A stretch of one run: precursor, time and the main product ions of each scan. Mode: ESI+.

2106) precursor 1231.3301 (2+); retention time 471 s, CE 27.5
Dominant (20-100%): m/z 645.488,646.487,769.483,770.489,828.554
Intermediate (5-20%): m/z 429.056,623.510,829.561,941.880,1701.898

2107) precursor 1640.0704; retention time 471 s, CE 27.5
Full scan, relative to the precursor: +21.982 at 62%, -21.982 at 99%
Dominant (20-100%): m/z 184.074
Intermediate (5-20%): m/z 146.982,217.286,542.684,595.471,596.472,718.895,728.661,917.581,1181.994

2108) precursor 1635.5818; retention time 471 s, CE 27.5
Dominant (20-100%): m/z 146.982,645.487,646.490,770.481
Intermediate (5-20%): m/z 184.074,595.478,623.508,769.486,828.555,829.555

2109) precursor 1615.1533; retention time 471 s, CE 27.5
Dominant (20-100%): m/z 184.074
Minor (0-5%): m/z 125.000,185.077,756.563

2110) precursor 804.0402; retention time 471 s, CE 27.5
Dominant (20-100%): m/z 86.097,146.982,184.074,621.487
Intermediate (5-20%): m/z 599.505,620.476
Minor (0-5%): m/z 67.055,81.070,91.950,745.475

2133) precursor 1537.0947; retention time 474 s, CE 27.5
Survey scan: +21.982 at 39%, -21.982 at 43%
Dominant (20-100%): m/z 184.074
Intermediate (5-20%): m/z 174.001,191.037,212.683,437.811,704.832,851.105,1017.906

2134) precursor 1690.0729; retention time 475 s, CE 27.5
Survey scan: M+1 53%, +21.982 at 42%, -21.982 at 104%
Dominant (20-100%): m/z 146.982,184.073,621.486,622.493,745.480,804.561
Intermediate (5-20%): m/z 599.505,623.500,645.484,1678.102

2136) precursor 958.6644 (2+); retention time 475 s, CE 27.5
Dominant (20-100%): m/z 309.280
Intermediate (5-20%): m/z 133.086,580.301,789.681,854.545,1119.426,1225.168,1321.979,1612.186,1712.789

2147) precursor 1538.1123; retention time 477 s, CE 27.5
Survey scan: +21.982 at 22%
Dominant (20-100%): m/z 184.074
Intermediate (5-20%): m/z 185.077
Minor (0-5%): m/z 125.000

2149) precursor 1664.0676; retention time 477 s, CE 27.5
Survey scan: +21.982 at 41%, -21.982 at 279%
Dominant (20-100%): m/z 146.982,184.074,621.486,622.491,745.479
Intermediate (5-20%): m/z 595.473,599.509,746.489,804.550,805.558

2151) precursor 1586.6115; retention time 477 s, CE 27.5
Dominant (20-100%): m/z 146.982,599.505,621.487,745.480,804.554
Intermediate (5-20%): m/z 184.074,198.089,622.492
Minor (0-5%): m/z 465.238,746.482

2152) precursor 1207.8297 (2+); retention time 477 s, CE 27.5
Dominant (20-100%): m/z 621.488,622.492,645.486,646.493,745.477,769.478,804.555,828.557
Intermediate (5-20%): m/z 599.507,746.488

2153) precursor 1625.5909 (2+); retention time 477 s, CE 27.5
Dominant (20-100%): m/z 621.491,622.496,745.475,782.574,804.557,805.561,1161.921,1801.712,1988.729,2193.193

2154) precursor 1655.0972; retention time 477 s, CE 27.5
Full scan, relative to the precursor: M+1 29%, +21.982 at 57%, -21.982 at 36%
Dominant (20-100%): m/z 146.982,184.074,374.304,548.959,581.655,621.491,622.494,745.481,746.488,805.564

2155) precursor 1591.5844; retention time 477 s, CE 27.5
Dominant (20-100%): m/z 184.074
Intermediate (5-20%): m/z 185.077,186.079,502.331
Minor (0-5%): m/z 125.000,198.089

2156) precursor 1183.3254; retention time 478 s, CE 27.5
Dominant (20-100%): m/z 86.097,91.952,146.982,595.472,596.474,621.486,745.473
Intermediate (5-20%): m/z 455.699,618.688,637.031

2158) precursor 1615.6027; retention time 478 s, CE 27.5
Dominant (20-100%): m/z 184.074
Intermediate (5-20%): m/z 185.077,621.494
Minor (0-5%): m/z 146.982,262.390,336.071,415.632,502.333,583.699,1014.888

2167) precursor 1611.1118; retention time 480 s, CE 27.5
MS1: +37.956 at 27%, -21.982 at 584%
Dominant (20-100%): m/z 146.982,184.074,621.486,622.490,645.489,646.491,745.479,746.486,769.479,804.551

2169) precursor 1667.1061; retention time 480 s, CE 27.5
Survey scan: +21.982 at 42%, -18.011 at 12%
Dominant (20-100%): m/z 184.074
Minor (0-5%): m/z 125.001,782.569

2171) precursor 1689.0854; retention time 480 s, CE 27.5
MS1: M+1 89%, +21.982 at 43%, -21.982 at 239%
Dominant (20-100%): m/z 146.982,184.074,621.488,745.481,804.555
Intermediate (5-20%): m/z 599.502
Minor (0-5%): m/z 347.061,502.336,805.563,1464.666

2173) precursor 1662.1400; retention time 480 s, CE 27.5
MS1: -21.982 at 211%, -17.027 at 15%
Dominant (20-100%): m/z 146.982,184.074,621.487,622.492,696.508
Intermediate (5-20%): m/z 645.488,695.499,745.481,804.556,805.553

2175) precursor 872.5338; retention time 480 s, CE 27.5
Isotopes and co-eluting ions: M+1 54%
Dominant (20-100%): m/z 86.097,146.982,599.504,621.487,745.481
Intermediate (5-20%): m/z 69.054,91.951,804.553
Minor (0-5%): m/z 708.068,747.458

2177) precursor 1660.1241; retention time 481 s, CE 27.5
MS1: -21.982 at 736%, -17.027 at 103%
Dominant (20-100%): m/z 146.982,621.486,695.502,745.482,804.551
Intermediate (5-20%): m/z 184.073,256.004,819.498,878.571,1059.926

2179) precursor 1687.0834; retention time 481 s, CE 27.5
Dominant (20-100%): m/z 146.982,184.074,621.486,622.497,645.489,745.488,1007.564,1125.891,1219.210
Intermediate (5-20%): m/z 164.278

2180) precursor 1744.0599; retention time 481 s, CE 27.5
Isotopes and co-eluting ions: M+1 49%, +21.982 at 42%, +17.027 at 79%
Dominant (20-100%): m/z 184.074,283.019,1127.779
Intermediate (5-20%): m/z 339.290,389.345,394.983,460.927,1102.823,1423.948,1559.587

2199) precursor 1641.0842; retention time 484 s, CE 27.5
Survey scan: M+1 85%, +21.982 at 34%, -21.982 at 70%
Dominant (20-100%): m/z 184.074
Intermediate (5-20%): m/z 146.982,185.077,621.492
Minor (0-5%): m/z 241.657,274.702,502.338,510.053,534.431,697.742

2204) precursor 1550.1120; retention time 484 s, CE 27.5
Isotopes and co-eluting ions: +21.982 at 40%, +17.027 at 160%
Dominant (20-100%): m/z 184.074
Minor (0-5%): m/z 125.000,333.800,517.811,682.871

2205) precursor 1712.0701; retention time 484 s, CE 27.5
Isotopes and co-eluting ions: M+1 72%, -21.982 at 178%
Dominant (20-100%): m/z 146.983,184.074,621.488,622.494,745.479,746.490,804.557
Intermediate (5-20%): m/z 600.515,671.514,805.559

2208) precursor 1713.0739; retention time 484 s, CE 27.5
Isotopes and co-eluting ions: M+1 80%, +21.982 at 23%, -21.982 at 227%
Dominant (20-100%): m/z 146.982,184.074,599.506,621.494,622.494,645.487,745.484,746.480,804.554,805.564

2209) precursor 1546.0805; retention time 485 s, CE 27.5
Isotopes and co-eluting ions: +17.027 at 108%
Dominant (20-100%): m/z 184.074
Intermediate (5-20%): m/z 307.737,582.451,871.180,1291.175
Minor (0-5%): m/z 146.120,198.655,252.138

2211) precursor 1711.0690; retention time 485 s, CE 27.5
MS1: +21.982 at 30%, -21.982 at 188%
Dominant (20-100%): m/z 146.982,621.489,745.484,804.554
Intermediate (5-20%): m/z 599.509,671.506,695.509,805.556,1080.607,1176.164

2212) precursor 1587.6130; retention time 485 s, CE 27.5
Dominant (20-100%): m/z 146.982,184.074,621.487,622.491,745.481,746.483,804.556,805.554
Intermediate (5-20%): m/z 599.502,600.507

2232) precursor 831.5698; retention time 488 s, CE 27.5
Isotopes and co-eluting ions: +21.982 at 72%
Dominant (20-100%): m/z 184.074
Intermediate (5-20%): m/z 86.097,185.078
Minor (0-5%): m/z 91.953,146.982,648.494

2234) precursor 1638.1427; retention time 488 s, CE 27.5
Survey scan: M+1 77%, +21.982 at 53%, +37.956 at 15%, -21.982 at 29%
Dominant (20-100%): m/z 184.074
Intermediate (5-20%): m/z 146.982,621.495,622.490,645.491,671.513,1277.409
Minor (0-5%): m/z 237.777,242.850,342.757

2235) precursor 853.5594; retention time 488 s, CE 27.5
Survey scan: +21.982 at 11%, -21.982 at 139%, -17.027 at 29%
Dominant (20-100%): m/z 86.097,91.952,138.988,146.983,184.074,189.847,629.333,670.492,831.460

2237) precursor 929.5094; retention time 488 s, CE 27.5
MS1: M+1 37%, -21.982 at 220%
Dominant (20-100%): m/z 91.952,286.991
Intermediate (5-20%): m/z 485.204,727.027,929.507
Minor (0-5%): m/z 85.875,201.160,343.931,357.199,457.688

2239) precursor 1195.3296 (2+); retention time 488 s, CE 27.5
Dominant (20-100%): m/z 621.490,622.500,745.477,804.562,805.562
Intermediate (5-20%): m/z 599.505,645.497,960.850,1094.531,2101.747

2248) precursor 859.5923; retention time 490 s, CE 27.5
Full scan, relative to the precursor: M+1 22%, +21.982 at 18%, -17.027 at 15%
Dominant (20-100%): m/z 184.074,185.077
Intermediate (5-20%): m/z 86.097,91.952,186.079
Minor (0-5%): m/z 283.022,429.815,440.126,555.357,639.041

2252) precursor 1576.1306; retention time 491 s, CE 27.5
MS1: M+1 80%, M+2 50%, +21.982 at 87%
Dominant (20-100%): m/z 184.074
Intermediate (5-20%): m/z 121.526,145.205,255.145,864.415,866.971
Minor (0-5%): m/z 108.469,115.602

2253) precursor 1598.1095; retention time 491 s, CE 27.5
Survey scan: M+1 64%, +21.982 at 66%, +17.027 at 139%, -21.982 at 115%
Dominant (20-100%): m/z 122.572,136.290,145.755,146.981,184.074,238.621,463.670,621.487,633.492,1136.457

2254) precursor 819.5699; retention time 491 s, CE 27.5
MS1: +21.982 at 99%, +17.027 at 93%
Dominant (20-100%): m/z 184.074,185.078
Intermediate (5-20%): m/z 86.097,91.950,111.138,146.982,176.054,678.965,688.483,762.858

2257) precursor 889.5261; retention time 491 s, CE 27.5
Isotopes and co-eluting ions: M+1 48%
Dominant (20-100%): m/z 86.097,91.947,91.954,121.973,146.983,199.163,385.431,621.486,779.086,804.555

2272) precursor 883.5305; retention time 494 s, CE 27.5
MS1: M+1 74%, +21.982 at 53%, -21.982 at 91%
Dominant (20-100%): m/z 184.074,283.020
Intermediate (5-20%): m/z 91.952,185.077,601.522,623.504
Minor (0-5%): m/z 86.097,265.009,265.251,282.988

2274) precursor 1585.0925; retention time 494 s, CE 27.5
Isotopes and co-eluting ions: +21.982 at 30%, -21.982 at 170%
Dominant (20-100%): m/z 146.982,184.074,595.471,596.475,645.490,719.470,769.483,770.476,778.551,1249.537

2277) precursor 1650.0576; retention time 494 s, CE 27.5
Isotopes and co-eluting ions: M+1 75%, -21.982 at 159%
Dominant (20-100%): m/z 146.982,184.074,187.880,220.103,244.930,595.475,621.487,844.158,846.937
Intermediate (5-20%): m/z 122.697

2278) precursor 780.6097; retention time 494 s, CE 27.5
Dominant (20-100%): m/z 146.982,184.074
Intermediate (5-20%): m/z 86.097,597.479
Minor (0-5%): m/z 147.986,148.987,575.495,595.473,596.474,721.472

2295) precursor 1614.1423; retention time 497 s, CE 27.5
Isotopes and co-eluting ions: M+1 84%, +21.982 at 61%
Dominant (20-100%): m/z 184.074
Intermediate (5-20%): m/z 595.474
Minor (0-5%): m/z 125.000,146.982,266.597,426.859,671.508,673.509,832.599,1290.000

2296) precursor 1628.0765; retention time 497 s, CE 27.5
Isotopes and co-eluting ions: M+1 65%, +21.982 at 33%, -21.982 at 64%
Dominant (20-100%): m/z 146.983,184.074,595.473,621.491,735.114,983.911
Intermediate (5-20%): m/z 241.114,257.648,719.471,1053.314

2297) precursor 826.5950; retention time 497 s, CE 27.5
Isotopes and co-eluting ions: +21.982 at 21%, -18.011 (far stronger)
Dominant (20-100%): m/z 184.074
Intermediate (5-20%): m/z 86.097,91.949
Minor (0-5%): m/z 91.956,146.982

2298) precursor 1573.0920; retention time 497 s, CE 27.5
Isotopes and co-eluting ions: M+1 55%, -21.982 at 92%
Dominant (20-100%): m/z 146.982,184.074,595.473
Intermediate (5-20%): m/z 198.089,516.433,542.761,575.488,583.472,596.477,778.538

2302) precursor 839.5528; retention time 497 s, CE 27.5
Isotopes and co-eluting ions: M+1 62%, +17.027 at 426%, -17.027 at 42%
Dominant (20-100%): m/z 63.950,86.097,91.950,91.955,146.983,208.823,294.126,547.359,623.383,663.491

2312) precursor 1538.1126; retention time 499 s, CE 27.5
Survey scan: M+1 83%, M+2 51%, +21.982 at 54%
Dominant (20-100%): m/z 184.074
Minor (0-5%): m/z 125.001

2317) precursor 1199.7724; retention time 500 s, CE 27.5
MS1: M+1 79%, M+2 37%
Dominant (20-100%): m/z 91.951,1199.778
Intermediate (5-20%): m/z 585.268
Minor (0-5%): m/z 91.956,321.399,359.120

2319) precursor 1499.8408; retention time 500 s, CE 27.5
Dominant (20-100%): m/z 184.074,1192.759
Intermediate (5-20%): m/z 198.090,419.332,744.551,1191.751
Minor (0-5%): m/z 756.544,1116.977,1425.240,1447.573

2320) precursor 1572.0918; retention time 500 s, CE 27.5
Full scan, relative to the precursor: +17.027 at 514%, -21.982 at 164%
Dominant (20-100%): m/z 146.982,184.074,583.471,645.487,769.483
Intermediate (5-20%): m/z 542.494,561.489,666.486,707.465,828.564

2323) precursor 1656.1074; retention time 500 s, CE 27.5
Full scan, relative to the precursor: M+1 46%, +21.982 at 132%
Dominant (20-100%): m/z 184.074,645.487
Intermediate (5-20%): m/z 146.982,185.077,223.497,243.515,442.746,828.552,996.504,1443.603

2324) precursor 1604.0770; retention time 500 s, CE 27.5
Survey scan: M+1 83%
Dominant (20-100%): m/z 146.982,184.074,645.483
Intermediate (5-20%): m/z 367.369,410.479,583.469,646.496,769.482,837.481,1116.814

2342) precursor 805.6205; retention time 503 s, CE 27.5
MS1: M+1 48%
Dominant (20-100%): m/z 184.074
Minor (0-5%): m/z 86.097

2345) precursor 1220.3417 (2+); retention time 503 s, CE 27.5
Dominant (20-100%): m/z 184.074,645.487,646.492,769.480,828.560
Intermediate (5-20%): m/z 205.659,363.989,621.492,941.590,1377.430

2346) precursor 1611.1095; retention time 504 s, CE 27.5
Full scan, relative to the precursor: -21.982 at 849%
Dominant (20-100%): m/z 184.074
Intermediate (5-20%): m/z 645.485
Minor (0-5%): m/z 125.000,146.982,198.090,621.490,646.494,769.493,770.490,806.582

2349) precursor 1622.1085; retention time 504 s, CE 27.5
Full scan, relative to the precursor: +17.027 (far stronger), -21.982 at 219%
Dominant (20-100%): m/z 146.981,184.074,366.681,417.780,454.469,454.630,645.489,720.725,769.474,1428.425

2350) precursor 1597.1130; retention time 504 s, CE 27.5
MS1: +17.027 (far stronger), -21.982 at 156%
Dominant (20-100%): m/z 184.074,645.491
Intermediate (5-20%): m/z 146.982,542.494,646.493,666.493,671.504,1066.517,1237.880,1371.707

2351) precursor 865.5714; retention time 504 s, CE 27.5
Dominant (20-100%): m/z 60.919,91.948,91.955,184.075,311.072,546.197,568.600,578.900,831.959

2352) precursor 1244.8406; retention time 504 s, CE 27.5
Dominant (20-100%): m/z 91.953,146.982,645.485,671.498,986.561
Intermediate (5-20%): m/z 86.097,112.092,371.016,571.632,779.211

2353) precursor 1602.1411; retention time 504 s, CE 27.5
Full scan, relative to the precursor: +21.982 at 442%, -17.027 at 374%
Dominant (20-100%): m/z 184.074
Intermediate (5-20%): m/z 125.000,157.758,170.228,185.077,343.932,449.645,547.426,645.493,1449.989

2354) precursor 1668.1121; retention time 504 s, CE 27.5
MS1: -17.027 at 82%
Dominant (20-100%): m/z 184.074,645.491
Intermediate (5-20%): m/z 122.555,146.982,148.337,217.738,349.674,396.993,899.740

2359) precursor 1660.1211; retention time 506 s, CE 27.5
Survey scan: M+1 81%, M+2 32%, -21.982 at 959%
Dominant (20-100%): m/z 146.982,645.486,671.503,769.481,795.499
Intermediate (5-20%): m/z 184.074,463.031,828.552,854.575,973.453

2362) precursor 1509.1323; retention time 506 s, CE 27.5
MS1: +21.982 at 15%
Dominant (20-100%): m/z 184.074
Minor (0-5%): m/z 125.000

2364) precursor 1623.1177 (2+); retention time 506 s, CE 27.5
Dominant (20-100%): m/z 550.333,645.488,646.491,769.480,770.485,806.572,828.553,829.558
Intermediate (5-20%): m/z 623.508,807.579

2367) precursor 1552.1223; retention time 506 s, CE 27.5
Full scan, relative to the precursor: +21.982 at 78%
Dominant (20-100%): m/z 184.074
Intermediate (5-20%): m/z 185.077
Minor (0-5%): m/z 125.000,151.638,238.951,367.167,416.035,492.579,509.382,596.277

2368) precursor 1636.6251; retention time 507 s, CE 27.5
Dominant (20-100%): m/z 146.982,184.074,645.487,646.491,647.495,769.482,770.484
Intermediate (5-20%): m/z 771.487,828.553,829.557

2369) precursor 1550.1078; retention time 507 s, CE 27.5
Dominant (20-100%): m/z 184.074
Minor (0-5%): m/z 125.000,386.116,1417.299

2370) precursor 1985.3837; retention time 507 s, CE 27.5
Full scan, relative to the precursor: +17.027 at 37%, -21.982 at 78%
Dominant (20-100%): m/z 184.074,542.495,645.488,666.486,769.484,828.549
Intermediate (5-20%): m/z 146.982,198.089,646.494,725.558

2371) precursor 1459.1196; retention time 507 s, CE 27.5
Dominant (20-100%): m/z 184.074
Minor (0-5%): m/z 161.081,264.088,339.053,372.825,580.701,652.303,973.220

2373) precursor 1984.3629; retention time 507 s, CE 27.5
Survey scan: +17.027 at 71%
Dominant (20-100%): m/z 184.074
Intermediate (5-20%): m/z 198.090,360.500,477.399,478.333,550.331,645.492,646.497,743.064
Minor (0-5%): m/z 138.904

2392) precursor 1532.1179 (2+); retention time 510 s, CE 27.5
Dominant (20-100%): m/z 542.493,543.497,645.487,646.491,666.486,667.489,725.559,726.564,769.481,828.552

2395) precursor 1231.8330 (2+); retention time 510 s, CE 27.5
Dominant (20-100%): m/z 645.487,646.492,769.480,770.484,828.555
Intermediate (5-20%): m/z 623.507,829.554
Minor (0-5%): m/z 624.513,646.588,2169.839

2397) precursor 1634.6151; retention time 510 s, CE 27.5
Dominant (20-100%): m/z 645.487,769.480
Intermediate (5-20%): m/z 146.982,623.506,646.491,828.554
Minor (0-5%): m/z 198.090,513.239,770.483

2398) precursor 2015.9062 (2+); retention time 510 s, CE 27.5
Dominant (20-100%): m/z 645.493,647.498,666.487,671.499,725.563,769.478,806.576,807.577,828.549,829.553

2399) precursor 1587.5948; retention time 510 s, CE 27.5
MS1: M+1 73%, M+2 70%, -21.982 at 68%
Dominant (20-100%): m/z 184.074
Minor (0-5%): m/z 146.982,185.077,198.089,326.388,508.143,508.246,542.499,645.491,704.427

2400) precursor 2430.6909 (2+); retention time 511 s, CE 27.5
Dominant (20-100%): m/z 645.486,646.492,725.562,769.476,770.485,828.554,829.561
Intermediate (5-20%): m/z 671.503,1060.419,1672.624

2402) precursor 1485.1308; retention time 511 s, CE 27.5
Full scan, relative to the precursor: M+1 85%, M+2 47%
Dominant (20-100%): m/z 184.074
Minor (0-5%): m/z 397.985,463.785,574.199,1230.832

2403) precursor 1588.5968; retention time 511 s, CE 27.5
Dominant (20-100%): m/z 184.074
Minor (0-5%): m/z 125.000

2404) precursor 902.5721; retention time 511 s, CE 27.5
Dominant (20-100%): m/z 89.061,91.950,107.108,229.807,309.715,374.013,406.837,463.008,599.629,750.354

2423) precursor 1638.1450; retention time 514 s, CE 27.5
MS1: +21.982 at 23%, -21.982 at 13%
Dominant (20-100%): m/z 184.074
Minor (0-5%): m/z 125.000,185.077

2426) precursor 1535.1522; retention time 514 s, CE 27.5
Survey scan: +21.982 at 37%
Dominant (20-100%): m/z 184.074
Minor (0-5%): m/z 125.000,146.982

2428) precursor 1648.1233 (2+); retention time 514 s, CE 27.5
Dominant (20-100%): m/z 645.488,646.492,671.504,769.479,828.555,829.564
Intermediate (5-20%): m/z 672.510,770.486,795.496,854.565

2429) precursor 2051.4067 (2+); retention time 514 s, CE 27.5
Dominant (20-100%): m/z 645.487,646.490,671.500,769.481,770.491,795.492,828.556,829.562,854.571
Intermediate (5-20%): m/z 672.507

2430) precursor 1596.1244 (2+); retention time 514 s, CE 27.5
Dominant (20-100%): m/z 542.493,645.486,666.488,671.502,725.562,769.476,795.501,828.550,854.578
Intermediate (5-20%): m/z 577.566

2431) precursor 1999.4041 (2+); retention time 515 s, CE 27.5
Dominant (20-100%): m/z 542.492,645.489,646.492,666.485,671.503,725.558,769.484,795.499,828.552,854.568

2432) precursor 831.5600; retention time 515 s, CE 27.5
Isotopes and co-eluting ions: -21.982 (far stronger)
Dominant (20-100%): m/z 184.074
Intermediate (5-20%): m/z 86.097,146.982,648.500
Minor (0-5%): m/z 91.950,185.077,647.496

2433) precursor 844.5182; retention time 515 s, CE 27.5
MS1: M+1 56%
Dominant (20-100%): m/z 86.097,91.951,162.956,184.074,785.456
Intermediate (5-20%): m/z 685.398

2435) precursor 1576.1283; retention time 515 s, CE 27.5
Dominant (20-100%): m/z 184.074
Intermediate (5-20%): m/z 146.982,577.564
Minor (0-5%): m/z 529.781,583.188,640.511,645.491,666.495,872.637,962.202

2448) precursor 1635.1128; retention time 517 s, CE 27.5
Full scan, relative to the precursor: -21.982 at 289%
Dominant (20-100%): m/z 146.982,645.488,646.490,769.479
Intermediate (5-20%): m/z 577.564,623.500,701.560,770.484,828.552,829.552

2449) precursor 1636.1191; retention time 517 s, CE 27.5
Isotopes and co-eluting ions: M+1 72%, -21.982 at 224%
Dominant (20-100%): m/z 146.982,184.074,621.485,645.488,646.492,647.498,671.503,769.478,770.483,829.565

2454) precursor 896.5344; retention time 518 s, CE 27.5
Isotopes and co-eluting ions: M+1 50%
Dominant (20-100%): m/z 86.097,91.953,146.982,645.487,769.478
Intermediate (5-20%): m/z 91.947,623.502,828.551
Minor (0-5%): m/z 701.556,866.672

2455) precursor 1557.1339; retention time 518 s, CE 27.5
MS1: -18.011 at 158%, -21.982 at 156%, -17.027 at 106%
Dominant (20-100%): m/z 146.982,184.074,542.494,543.496,577.569,666.485,667.498,671.501,672.509,701.563

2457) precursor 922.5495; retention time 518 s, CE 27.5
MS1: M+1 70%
Dominant (20-100%): m/z 86.097,91.953,146.982,671.504,795.495
Intermediate (5-20%): m/z 649.519,854.564
Minor (0-5%): m/z 291.166,359.741,477.054

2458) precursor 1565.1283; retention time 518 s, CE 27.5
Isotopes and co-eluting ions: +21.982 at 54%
Dominant (20-100%): m/z 184.074
Intermediate (5-20%): m/z 185.077
Minor (0-5%): m/z 125.000,146.981,542.499,577.566,645.486,701.561,769.483,1406.123

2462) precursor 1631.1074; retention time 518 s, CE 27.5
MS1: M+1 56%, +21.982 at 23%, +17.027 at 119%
Dominant (20-100%): m/z 184.074
Intermediate (5-20%): m/z 146.982,185.077,577.569,645.487,671.511,701.556,854.571
Minor (0-5%): m/z 865.747,1425.734

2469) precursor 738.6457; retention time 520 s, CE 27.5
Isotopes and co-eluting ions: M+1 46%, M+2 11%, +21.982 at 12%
Dominant (20-100%): m/z 184.074
Minor (0-5%): m/z 86.097

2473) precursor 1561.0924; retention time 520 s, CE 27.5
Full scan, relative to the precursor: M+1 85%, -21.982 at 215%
Dominant (20-100%): m/z 146.982,184.074,571.472,572.474,577.566,645.489,646.495,695.464,769.486,770.485

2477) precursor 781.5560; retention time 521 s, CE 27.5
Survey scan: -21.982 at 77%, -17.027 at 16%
Dominant (20-100%): m/z 184.074
Intermediate (5-20%): m/z 86.097,91.949,185.077
Minor (0-5%): m/z 91.956,125.000,146.982,598.486

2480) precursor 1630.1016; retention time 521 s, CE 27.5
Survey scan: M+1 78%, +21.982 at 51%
Dominant (20-100%): m/z 184.074
Intermediate (5-20%): m/z 146.982,646.494,671.503,812.297
Minor (0-5%): m/z 125.000,173.448,388.495,472.788,625.687

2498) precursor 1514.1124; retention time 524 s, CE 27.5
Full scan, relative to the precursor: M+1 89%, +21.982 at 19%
Dominant (20-100%): m/z 184.074
Minor (0-5%): m/z 125.000,732.556,782.573

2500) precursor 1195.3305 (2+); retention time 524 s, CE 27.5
Dominant (20-100%): m/z 621.487,622.491,745.480,804.554
Intermediate (5-20%): m/z 313.275,599.506,746.483,805.558
Minor (0-5%): m/z 198.089

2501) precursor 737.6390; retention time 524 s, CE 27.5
Dominant (20-100%): m/z 184.074
Minor (0-5%): m/z 86.097,91.954

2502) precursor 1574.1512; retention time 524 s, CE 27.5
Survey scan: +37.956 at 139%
Dominant (20-100%): m/z 184.074
Intermediate (5-20%): m/z 621.486
Minor (0-5%): m/z 125.000,146.982,198.089,745.484

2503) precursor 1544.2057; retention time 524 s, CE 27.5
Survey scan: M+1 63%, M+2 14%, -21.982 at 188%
Dominant (20-100%): m/z 184.074
Intermediate (5-20%): m/z 185.077,186.077,231.917,233.355,304.342,578.566,621.484,622.494
Minor (0-5%): m/z 217.410

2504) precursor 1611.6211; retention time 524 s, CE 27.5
Dominant (20-100%): m/z 146.982,184.074,621.488,622.494,645.488,646.493,671.505,745.477,804.559
Intermediate (5-20%): m/z 746.484

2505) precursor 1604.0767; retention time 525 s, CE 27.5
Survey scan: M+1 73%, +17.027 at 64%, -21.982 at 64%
Dominant (20-100%): m/z 184.074
Intermediate (5-20%): m/z 154.599,172.275,215.864,300.312,502.706,607.471,632.981,739.140,977.387

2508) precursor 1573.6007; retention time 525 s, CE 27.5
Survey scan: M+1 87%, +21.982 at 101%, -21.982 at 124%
Dominant (20-100%): m/z 184.074
Intermediate (5-20%): m/z 611.629,621.487,1115.845
Minor (0-5%): m/z 139.480,163.077,164.204,185.077,218.219

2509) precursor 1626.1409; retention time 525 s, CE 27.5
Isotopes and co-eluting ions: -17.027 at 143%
Dominant (20-100%): m/z 146.641,164.061,184.074,198.624,208.597,483.943,622.490,1078.131,1288.816

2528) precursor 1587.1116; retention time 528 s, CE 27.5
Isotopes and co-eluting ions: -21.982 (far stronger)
Dominant (20-100%): m/z 146.982,621.487,622.491,745.479,746.485,804.553
Intermediate (5-20%): m/z 184.074,198.090,599.503,805.557

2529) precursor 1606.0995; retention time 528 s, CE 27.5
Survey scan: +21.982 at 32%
Dominant (20-100%): m/z 184.074
Minor (0-5%): m/z 125.000,490.231,526.331,679.767,782.581,1597.779

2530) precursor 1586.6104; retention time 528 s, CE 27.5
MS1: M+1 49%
Dominant (20-100%): m/z 621.487,745.480,804.554
Intermediate (5-20%): m/z 146.982,313.275,599.504,622.492,746.485
Minor (0-5%): m/z 198.090,489.240

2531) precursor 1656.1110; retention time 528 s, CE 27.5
Dominant (20-100%): m/z 184.074
Intermediate (5-20%): m/z 125.000,185.077
Minor (0-5%): m/z 216.161,220.611,236.046,279.387,467.597,732.200,761.488

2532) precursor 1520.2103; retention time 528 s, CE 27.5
Dominant (20-100%): m/z 184.074
Minor (0-5%): m/z 125.000,782.573

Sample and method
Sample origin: Mus musculus
MS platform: Thermo Q Exactive Orbitrap
Material: blood plasma
Treatment: dimethyl fumarate
Medium: high-fat diet
Sample: chromatography: Reversed phase; Thermo Acclaim C30 (150 x 2.1mm,3um)
Title: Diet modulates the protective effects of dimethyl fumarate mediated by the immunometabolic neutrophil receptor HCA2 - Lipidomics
